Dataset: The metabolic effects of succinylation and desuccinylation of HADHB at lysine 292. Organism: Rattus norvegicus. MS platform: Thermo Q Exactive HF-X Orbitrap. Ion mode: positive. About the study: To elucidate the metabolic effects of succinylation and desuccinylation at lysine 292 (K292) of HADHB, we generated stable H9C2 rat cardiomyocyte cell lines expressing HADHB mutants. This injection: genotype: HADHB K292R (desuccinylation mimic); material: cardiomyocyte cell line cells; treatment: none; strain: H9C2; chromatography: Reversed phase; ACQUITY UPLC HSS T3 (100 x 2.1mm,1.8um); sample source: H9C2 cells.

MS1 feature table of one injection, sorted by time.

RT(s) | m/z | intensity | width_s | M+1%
66 | 128.0423 | 6.4e5 | 8 | -
67 | 196.9610 | 4.3e6 | 22 | -
67 | 360.8835 | 4.0e6 | 9 | -
67 | 398.8387 | 3.8e6 | 9 | -
67 | 151.1118 | 3.3e6 | 10 | -
67 | 622.7819 | 3.2e6 | 3 | -
67 | 600.7989 | 3.2e6 | 2 | -
67 | 480.8439 | 2.5e6 | 9 | -
67 | 338.9021 | 2.3e6 | 4 | -
67 | 125.0961 | 2.2e6 | 11 | -
67 | 742.7406 | 1.9e6 | 2 | -
67 | 116.0110 | 1.8e6 | 4 | -
67 | 89.0602 | 1.8e6 | 10 | -
67 | 181.0492 | 1.7e6 | 10 | -
67 | 173.1171 | 1.3e6 | 8 | -
67 | 163.0605 | 1.0e6 | 8 | -
67 | 187.1332 | 8.3e5 | 8 | -
67 | 229.1438 | 8.1e5 | 8 | -
67 | 167.0555 | 6.7e5 | 5 | -
68 | 101.0601 | 7.5e6 | 13 | -
68 | 115.0756 | 5.3e6 | 19 | -
68 | 122.0714 | 5.0e6 | 3 | -
68 | 97.0654 | 4.4e6 | 28 | -
68 | 81.0704 | 4.3e6 | 22 | -
68 | 223.0640 | 3.6e6 | 16 | -
68 | 172.0402 | 3.5e6 | 4 | -
68 | 371.1006 | 3.1e6 | 8 | 36
68 | 127.1118 | 2.7e6 | 10 | -
68 | 519.1406 | 2.7e6 | 4 | -
68 | 85.0290 | 2.5e6 | 22 | -
68 | 141.0912 | 2.3e6 | 10 | -
68 | 119.0856 | 1.9e6 | 7 | -
68 | 217.1801 | 1.4e6 | 8 | -
69 | 241.0240 | 5.5e6 | 4 | -
69 | 171.1496 | 5.2e6 | 6 | -
69 | 152.0709 | 4.1e6 | 3 | -
69 | 366.7227 | 3.8e6 | 4 | -
69 | 472.0001 | 3.0e6 | 9 | -
69 | 112.0510 | 2.8e6 | 3 | -
69 | 352.0551 | 2.8e6 | 4 | -
69 | 129.1277 | 2.5e6 | 86 | -
69 | 85.0654 | 2.4e6 | 10 | -
69 | 194.1177 | 2.3e6 | 4 | -
69 | 157.1223 | 2.0e6 | 22 | -
69 | 102.1281 | 1.9e6 | 4 | -
69 | 450.0191 | 9.9e6 | 7 | -
69 | 635.1422 | 9.7e6 | 4 | -
69 | 113.0351 | 8.8e6 | 9 | -
69 | 104.0534 | 7.3e6 | 4 | -
69 | 112.1126 | 6.4e6 | 60 | -
69 | 686.0956 | 5.8e6 | 3 | -
69 | 168.0651 | 5.6e6 | 4 | -
69 | 90.0458 | 4.9e6 | 3 | -
69 | 370.0516 | 4.9e6 | 3 | -
69 | 124.0396 | 3.1e6 | 7 | -
69 | 267.0594 | 2.9e6 | 4 | -
69 | 444.0320 | 2.9e6 | 17 | -
69 | 245.0774 | 1.9e6 | 11 | -
70 | 133.0991 | 6.3e6 | 7 | -
70 | 121.0649 | 5.3e6 | 9 | -
70 | 231.0835 | 3.4e6 | 6 | -
70 | 171.0565 | 2.2e6 | 3 | -
70 | 220.1176 | 2.2e6 | 3 | -
71 | 113.0400 | 9.4e6 | 4 | -
71 | 118.0652 | 6.2e6 | 4 | -
71 | 166.0664 | 5.9e6 | 5 | -
71 | 193.0681 | 4.3e6 | 7 | -
71 | 294.2281 | 2.5e6 | 7 | -
71 | 278.1604 | 2.3e6 | 6 | -
71 | 339.1935 | 2.1e6 | 10 | -
71 | 385.1293 | 1.9e6 | 4 | -
72 | 92.1348 | 9.8e6 | 6 | -
72 | 94.1380 | 3.0e6 | 5 | -
72 | 144.0657 | 2.2e6 | 144 | -
72 | 451.0211 | 1.8e6 | 7 | -
72 | 142.9386 | 2.2e6 | 8 | -
73 | 140.1431 | 9.6e6 | 6 | -
73 | 132.1171 | 3.4e6 | 4 | -
73 | 150.0269 | 3.3e6 | 76 | -
73 | 137.1324 | 3.1e6 | 58 | -
73 | 301.2710 | 2.5e6 | 4 | -
73 | 119.0855 | 1.7e6 | 19 | -
73 | 364.1173 | 1.6e6 | 12 | -
74 | 142.0263 | 3.3e6 | 30 | -
74 | 294.1552 | 2.6e6 | 8 | -
74 | 104.0710 | 2.5e6 | 29 | -
75 | 269.0880 | 7.7e6 | 10 | -
75 | 184.0834 | 1.6e6 | 16 | -
75 | 183.9746 | 1.4e6 | 11 | -
75 | 239.0901 | 1.4e6 | 13 | -
75 | 172.9567 | 4.8e6 | 34 | -
75 | 658.8905 | 3.0e6 | 11 | -
75 | 106.0502 | 1.7e6 | 24 | -
75 | 89.1079 | 1.2e6 | 4 | -
75 | 195.0998 | 1.1e6 | 22 | -
75 | 197.0789 | 9.1e5 | 26 | -
76 | 239.1055 | 8.5e6 | 29 | 11
76 | 239.1615 | 3.0e6 | 42 | -
76 | 348.9907 | 1.6e6 | 9 | -
76 | 100.9888 | 1.5e6 | 24 | -
